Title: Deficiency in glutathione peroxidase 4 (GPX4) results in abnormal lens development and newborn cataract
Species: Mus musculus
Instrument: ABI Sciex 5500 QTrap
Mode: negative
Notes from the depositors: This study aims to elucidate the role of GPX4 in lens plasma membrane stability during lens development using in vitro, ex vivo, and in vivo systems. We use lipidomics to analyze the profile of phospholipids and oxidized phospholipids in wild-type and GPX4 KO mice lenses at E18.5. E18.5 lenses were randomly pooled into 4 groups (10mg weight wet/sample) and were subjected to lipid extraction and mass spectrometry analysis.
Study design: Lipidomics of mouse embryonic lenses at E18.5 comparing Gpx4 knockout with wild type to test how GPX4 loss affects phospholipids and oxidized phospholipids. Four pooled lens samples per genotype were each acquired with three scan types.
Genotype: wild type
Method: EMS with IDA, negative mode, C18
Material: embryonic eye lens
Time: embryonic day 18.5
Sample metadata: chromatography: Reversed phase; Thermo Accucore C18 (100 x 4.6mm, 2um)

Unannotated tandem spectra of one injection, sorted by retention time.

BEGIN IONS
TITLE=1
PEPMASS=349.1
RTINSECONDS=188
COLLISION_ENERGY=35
328.4 100
308.4 78
224.4 25
302.7 23
244.4 23
204.4 21
180.3 19
288.3 18
268.3 17
216.4 16
192.3 14
300.5 13
182.5 12
156.3 12
196.2 12
264.3 10
184.3 10
256.3 10
260.5 10
178.2 9
226.3 8
152.5 8
242.3 8
246.3 7
262.3 7
232.0 6
248.2 6
225.1 6
202.2 5
261.9 5
108.1 5
320.3 4
END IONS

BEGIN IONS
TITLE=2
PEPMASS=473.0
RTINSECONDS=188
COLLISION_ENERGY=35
328.4 100
348.5 80
412.5 54
432.5 48
452.4 35
324.5 34
454.4 24
304.6 22
392.4 21
298.1 18
350.5 17
301.0 17
242.6 15
366.7 15
340.5 15
372.4 15
308.4 14
374.4 14
386.5 13
388.4 13
364.5 13
306.5 12
332.5 12
346.1 12
414.3 12
384.5 11
352.4 10
292.7 10
365.3 9
322.7 8
326.3 8
248.2 7
284.3 7
376.4 7
250.5 6
252.5 6
END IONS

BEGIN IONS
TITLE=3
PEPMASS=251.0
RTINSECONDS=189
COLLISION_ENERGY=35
230.4 100
210.4 85
214.6 60
146.3 39
183.0 27
184.1 21
162.6 19
148.4 18
232.6 18
202.4 16
182.4 15
178.9 13
158.3 11
188.5 11
190.1 11
185.9 8
222.4 7
116.3 6
178.4 5
END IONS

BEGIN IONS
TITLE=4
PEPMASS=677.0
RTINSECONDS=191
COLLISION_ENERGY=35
492.5 100
472.5 85
372.5 82
532.6 81
512.5 76
338.2 70
376.7 66
608.7 66
324.5 64
432.4 64
380.4 60
404.3 60
616.5 60
452.5 58
596.6 57
412.4 56
399.4 55
298.4 54
386.5 54
374.5 53
636.6 53
421.4 52
468.5 52
656.5 52
408.7 51
470.5 51
364.5 47
488.5 47
378.5 46
466.6 46
556.7 45
438.4 42
514.7 41
552.5 40
426.4 36
428.5 36
END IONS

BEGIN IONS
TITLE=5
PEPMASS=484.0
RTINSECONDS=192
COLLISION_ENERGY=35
310.6 100
299.3 45
463.4 42
359.5 38
443.4 35
301.5 26
403.5 24
319.4 22
377.5 21
379.5 21
224.3 21
339.5 21
345.6 21
465.4 21
311.7 19
410.5 19
361.2 18
315.6 17
415.4 15
375.6 14
323.5 14
397.5 12
421.4 12
336.6 11
395.5 11
437.2 11
249.1 10
125.6 9
447.1 9
199.5 9
331.7 9
423.4 8
419.7 8
298.0 7
316.3 7
405.3 7
END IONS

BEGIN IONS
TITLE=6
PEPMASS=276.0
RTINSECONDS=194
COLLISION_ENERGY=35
255.5 100
233.3 45
215.3 33
195.2 22
160.6 21
231.4 19
257.3 18
276.4 18
170.4 16
185.4 16
203.9 12
143.4 11
235.4 11
232.3 10
163.4 9
172.3 8
182.5 7
168.2 6
171.2 6
191.0 6
211.2 6
167.3 4
191.6 4
END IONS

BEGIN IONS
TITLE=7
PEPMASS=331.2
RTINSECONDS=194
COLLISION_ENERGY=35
216.3 100
310.3 69
234.3 54
142.3 33
226.4 30
290.4 28
274.2 26
284.4 20
270.2 19
146.4 18
206.2 16
202.2 15
302.5 15
230.2 14
312.6 14
158.2 13
186.3 11
198.5 10
214.2 10
262.6 10
280.5 10
250.3 9
108.5 9
244.5 9
289.9 7
144.0 6
206.8 6
235.3 6
312.2 5
END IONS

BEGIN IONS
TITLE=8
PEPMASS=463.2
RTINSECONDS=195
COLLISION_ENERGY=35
422.4 100
442.6 93
402.4 92
318.5 87
298.6 82
356.4 75
338.4 66
362.4 41
290.4 38
278.6 33
304.5 33
384.1 30
320.4 28
380.6 26
352.6 25
418.3 25
156.4 23
314.4 23
258.3 20
316.9 20
342.3 20
300.3 18
297.7 16
358.4 16
376.4 16
382.8 16
206.3 15
382.3 15
339.5 13
354.4 11
198.3 7
296.3 7
312.1 7
316.3 7
335.4 7
185.5 5
END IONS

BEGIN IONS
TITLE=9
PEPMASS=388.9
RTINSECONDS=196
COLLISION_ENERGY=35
348.4 100
368.4 65
328.4 48
304.5 46
370.3 36
308.4 26
244.4 26
352.2 20
320.6 20
322.6 18
238.2 17
280.2 17
264.5 15
236.4 15
270.6 15
282.4 14
329.2 14
324.4 13
300.3 13
200.4 12
274.3 12
262.0 11
162.4 11
254.2 11
132.3 10
214.2 10
276.4 10
184.4 10
310.4 10
170.1 9
257.3 8
288.2 8
371.0 7
240.3 7
292.3 6
302.2 6
END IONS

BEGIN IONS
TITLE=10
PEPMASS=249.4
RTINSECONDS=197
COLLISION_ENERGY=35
249.1 100
228.3 94
202.6 69
164.4 46
188.5 35
220.5 31
204.8 23
208.3 19
205.3 15
154.9 12
176.9 4
END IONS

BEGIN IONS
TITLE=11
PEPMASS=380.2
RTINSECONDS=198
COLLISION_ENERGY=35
206.6 100
339.5 47
319.5 31
359.5 16
171.3 15
335.9 13
162.2 13
361.3 13
315.3 11
299.6 9
130.4 8
273.6 7
331.6 6
249.4 5
END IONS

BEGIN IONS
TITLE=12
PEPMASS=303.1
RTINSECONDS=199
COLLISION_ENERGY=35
282.3 100
196.3 50
242.4 41
262.4 37
154.3 34
198.4 33
232.2 26
192.3 24
238.5 20
216.4 19
256.2 17
178.3 16
128.3 13
284.3 9
132.3 9
170.4 8
218.2 7
168.2 7
222.5 6
142.4 6
220.2 6
236.3 5
237.8 5
195.2 4
283.8 4
END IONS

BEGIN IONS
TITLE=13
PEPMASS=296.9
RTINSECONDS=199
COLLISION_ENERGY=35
232.2 100
276.3 96
252.6 45
216.3 42
256.5 32
228.4 29
214.3 26
174.2 22
236.4 22
230.7 18
192.2 18
208.4 15
148.4 15
144.4 12
163.9 12
212.3 12
128.4 11
278.6 9
194.7 8
END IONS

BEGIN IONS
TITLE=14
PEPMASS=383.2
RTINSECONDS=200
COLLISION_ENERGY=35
322.4 100
342.4 52
362.5 42
171.5 29
302.5 27
298.4 21
278.4 18
230.1 16
258.4 16
178.6 15
144.5 15
240.2 15
354.4 15
234.4 14
256.3 14
218.4 13
304.5 13
238.1 12
314.3 10
318.7 9
262.4 8
210.5 7
226.1 7
136.9 6
172.2 6
334.4 6
212.6 5
156.1 5
232.3 5
294.3 5
338.1 5
338.7 5
END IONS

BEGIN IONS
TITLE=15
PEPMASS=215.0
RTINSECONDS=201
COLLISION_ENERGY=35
156.4 100
155.2 15
157.2 12
154.7 9
END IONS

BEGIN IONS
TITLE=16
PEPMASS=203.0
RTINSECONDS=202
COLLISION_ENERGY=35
182.4 100
184.4 37
116.3 37
154.3 31
138.3 31
162.3 18
118.3 17
156.5 16
114.4 14
140.5 14
142.3 11
158.4 11
132.4 9
174.3 9
133.8 6
110.1 5
183.2 4
END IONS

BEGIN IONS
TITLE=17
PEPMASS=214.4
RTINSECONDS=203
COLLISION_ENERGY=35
155.4 100
214.4 36
156.3 14
END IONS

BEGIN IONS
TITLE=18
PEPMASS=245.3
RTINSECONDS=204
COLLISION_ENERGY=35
204.5 100
180.4 91
224.3 75
216.1 36
184.3 35
200.6 29
136.1 24
152.3 24
196.5 16
178.5 14
156.3 12
217.1 9
197.3 8
138.5 7
128.3 5
172.4 5
245.4 5
END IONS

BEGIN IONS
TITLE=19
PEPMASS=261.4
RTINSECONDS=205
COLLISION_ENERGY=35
214.4 100
155.4 14
220.3 9
240.2 9
213.4 8
156.3 7
181.1 6
154.3 5
261.6 5
200.2 5
END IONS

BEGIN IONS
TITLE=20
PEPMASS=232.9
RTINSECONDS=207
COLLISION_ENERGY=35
214.3 100
186.4 12
212.4 10
168.3 10
204.5 8
166.3 7
134.2 6
172.2 6
132.4 4
END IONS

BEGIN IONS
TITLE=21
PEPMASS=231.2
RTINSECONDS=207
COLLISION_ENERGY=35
184.8 100
210.3 67
184.3 57
190.6 41
156.8 29
140.3 26
170.4 14
142.1 13
162.1 13
186.6 13
144.2 10
124.0 7
106.2 6
150.2 6
180.1 6
END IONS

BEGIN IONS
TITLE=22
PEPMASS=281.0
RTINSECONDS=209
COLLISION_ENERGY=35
260.4 100
176.4 63
216.3 35
240.2 32
232.3 24
196.3 23
236.4 20
156.1 16
234.3 15
128.3 14
220.3 12
152.3 12
168.6 11
217.4 11
104.1 11
132.4 11
262.4 10
200.3 10
192.4 9
221.9 8
194.3 8
194.8 8
240.9 5
END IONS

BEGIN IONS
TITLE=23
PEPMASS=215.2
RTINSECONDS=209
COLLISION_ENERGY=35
156.5 100
215.5 49
166.7 33
157.4 30
155.4 25
154.4 19
194.3 19
END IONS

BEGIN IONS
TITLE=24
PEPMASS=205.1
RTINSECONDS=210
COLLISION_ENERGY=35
120.3 100
164.3 95
116.2 62
136.5 57
184.5 41
140.3 40
158.3 40
184.1 36
132.3 33
112.3 31
189.5 21
205.4 17
144.3 14
160.3 7
156.2 5
END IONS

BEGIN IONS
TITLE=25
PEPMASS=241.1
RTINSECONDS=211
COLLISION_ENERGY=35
132.4 100
220.5 56
196.4 55
150.3 43
116.3 42
192.5 41
158.3 28
220.1 27
176.4 25
222.3 25
154.3 24
156.4 19
180.5 17
136.3 16
155.0 14
144.3 12
200.4 12
178.9 11
131.0 10
199.1 10
177.1 6
201.1 6
152.9 5
END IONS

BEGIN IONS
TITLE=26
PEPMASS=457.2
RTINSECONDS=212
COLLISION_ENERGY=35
436.4 100
416.4 88
352.5 61
376.5 47
396.4 46
312.5 43
332.4 39
356.4 36
268.4 30
390.5 25
330.4 22
370.4 22
302.3 20
338.5 20
350.5 20
328.5 18
368.7 18
336.4 18
310.9 17
320.5 17
373.9 17
316.4 16
288.2 15
132.5 15
306.6 14
314.4 13
354.4 13
372.4 13
214.4 11
282.3 11
300.5 11
232.5 11
344.4 11
208.2 10
158.2 9
366.5 9
END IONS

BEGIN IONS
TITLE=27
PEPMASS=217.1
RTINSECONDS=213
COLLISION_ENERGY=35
196.3 100
152.2 78
128.3 63
156.4 44
176.4 37
132.1 31
146.3 26
108.2 22
170.4 19
148.6 17
155.3 15
189.0 15
180.5 12
199.4 12
157.2 10
189.6 10
154.8 8
END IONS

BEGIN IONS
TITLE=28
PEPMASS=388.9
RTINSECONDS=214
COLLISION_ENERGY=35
368.5 100
348.4 98
328.4 47
370.3 32
318.6 29
352.3 26
308.4 20
264.4 18
304.5 18
300.4 14
322.4 11
262.4 10
152.3 10
256.6 10
220.4 9
330.5 9
234.1 9
340.8 9
176.6 8
284.3 8
288.3 8
292.2 7
240.3 6
252.3 6
344.4 6
182.4 6
344.9 5
158.3 4
163.5 4
164.1 4
END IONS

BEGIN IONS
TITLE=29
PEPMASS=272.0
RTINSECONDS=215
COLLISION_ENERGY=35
253.5 100
231.4 90
100.0 66
227.2 65
225.5 58
223.5 52
251.2 44
205.4 37
211.4 35
183.1 29
171.4 26
125.2 24
167.3 19
191.6 19
187.2 13
209.5 13
173.4 11
183.5 10
243.4 10
212.0 6
224.5 6
END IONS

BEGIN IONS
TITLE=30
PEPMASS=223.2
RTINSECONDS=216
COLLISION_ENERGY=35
202.4 100
182.3 47
116.3 33
158.4 28
150.3 23
154.1 23
178.4 23
203.4 19
223.0 15
138.4 11
176.0 10
118.3 9
194.5 8
174.0 8
112.4 5
130.4 4
205.0 4
END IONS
